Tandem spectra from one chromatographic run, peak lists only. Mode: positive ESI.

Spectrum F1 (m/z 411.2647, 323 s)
mz,intensity
93.070,666
110.064,706
119.087,999
136.072,626
138.096,746
146.068,653
149.115,639
153.106,653
155.106,759
155.131,639
169.026,679
174.100,733
175.093,639
181.117,692
181.163,639
193.080,639
205.119,679
209.043,639
217.168,692
237.185,746
249.186,692
361.295,679

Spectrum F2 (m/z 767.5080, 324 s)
mz,intensity
125.095,210
153.090,192
211.092,319
227.130,549
233.163,271
273.148,180
337.213,215
351.177,197
353.227,195
375.219,197
412.239,306
424.199,288
434.240,187
437.212,640
459.234,180
579.346,999
580.345,336
653.378,212
747.400,182
749.436,248
764.470,245
765.440,367

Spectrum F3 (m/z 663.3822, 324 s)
mz,intensity
97.070,147
125.095,128
145.097,162
163.110,110
181.121,167
184.068,105
211.092,106
227.130,108
231.101,104
249.111,999
251.127,123
337.108,143
339.265,109
351.215,178
375.222,129
391.216,106
437.212,388
475.227,525
476.230,127
477.242,127
660.407,168
661.400,156

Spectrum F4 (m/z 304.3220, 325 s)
mz,intensity
91.055,999
92.061,180
105.065,91
119.050,108
129.042,105
160.953,115
160.991,108
170.961,120
181.016,125
190.029,122
195.081,89
198.107,101
209.061,98
212.237,915
213.238,108
213.265,127
225.165,122
256.056,108
260.206,98
263.169,96
274.176,93
290.195,91

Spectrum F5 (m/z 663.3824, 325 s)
mz,intensity
117.070,349
125.098,397
137.091,332
159.083,393
163.113,340
205.115,454
223.131,318
227.128,397
249.114,908
249.147,401
337.111,310
345.199,314
349.194,659
351.222,729
419.239,375
438.225,362
438.307,327
465.292,384
475.227,885
486.328,318
660.401,353
661.408,999

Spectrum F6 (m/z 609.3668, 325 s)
mz,intensity
109.103,509
127.108,368
162.138,359
171.106,472
179.145,363
195.103,368
209.114,395
293.177,345
337.106,585
338.109,431
339.255,409
399.236,368
421.218,949
422.215,427
423.215,359
433.281,349
437.216,622
449.254,372
511.264,349
606.390,345
607.349,695
607.381,999

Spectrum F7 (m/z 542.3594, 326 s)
mz,intensity
104.104,261
110.104,109
145.188,110
146.982,121
186.154,110
235.101,116
261.234,147
289.180,125
307.132,125
317.182,119
333.198,275
337.271,302
353.229,130
363.204,132
429.256,134
453.207,119
483.244,999
484.247,418
484.291,127
539.305,340
539.347,125
540.301,121

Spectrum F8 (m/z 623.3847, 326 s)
mz,intensity
125.097,286
139.076,377
161.135,243
171.094,286
187.075,282
191.105,257
209.113,347
225.112,253
227.130,344
271.168,271
299.154,290
333.160,405
338.110,319
353.203,322
361.186,243
419.244,340
435.233,999
437.214,880
479.289,304
620.374,514
621.342,684
621.395,521

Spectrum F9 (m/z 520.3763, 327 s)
mz,intensity
98.982,65
104.106,234
105.111,25
121.068,26
124.999,369
149.135,21
166.061,84
167.068,28
168.113,20
184.073,999
185.076,110
258.111,36
261.139,21
334.194,20
337.272,33
349.199,20
405.225,21
502.324,64
517.312,27
518.320,35

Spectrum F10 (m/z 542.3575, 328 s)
mz,intensity
83.951,190
131.088,190
157.109,190
161.135,346
165.093,273
184.119,190
201.824,200
262.118,256
273.111,220
290.198,226
297.150,246
315.137,193
337.280,310
403.254,396
429.263,353
447.271,196
459.238,206
483.249,999
484.248,196
485.266,196
487.309,290
540.306,213

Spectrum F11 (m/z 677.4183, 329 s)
mz,intensity
119.085,260
147.113,246
161.094,305
171.103,206
173.128,246
175.146,243
187.148,260
219.177,226
241.155,226
273.146,212
347.222,206
361.228,243
364.245,223
365.134,248
500.316,215
515.314,999
516.319,356
517.321,226
561.349,209
674.439,251
675.365,505
675.397,675

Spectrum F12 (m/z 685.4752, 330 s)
mz,intensity
105.073,551
131.085,519
153.089,512
184.068,409
185.103,512
189.115,525
193.091,590
209.131,532
249.206,571
301.091,564
351.183,409
368.092,435
387.212,525
417.219,538
419.237,538
493.329,454
499.329,435
517.320,428
665.383,571
682.375,545
683.377,999
683.444,538

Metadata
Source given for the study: LapTop
Mass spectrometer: maXis
Study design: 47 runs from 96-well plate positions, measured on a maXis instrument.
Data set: LapTop v2
Accession: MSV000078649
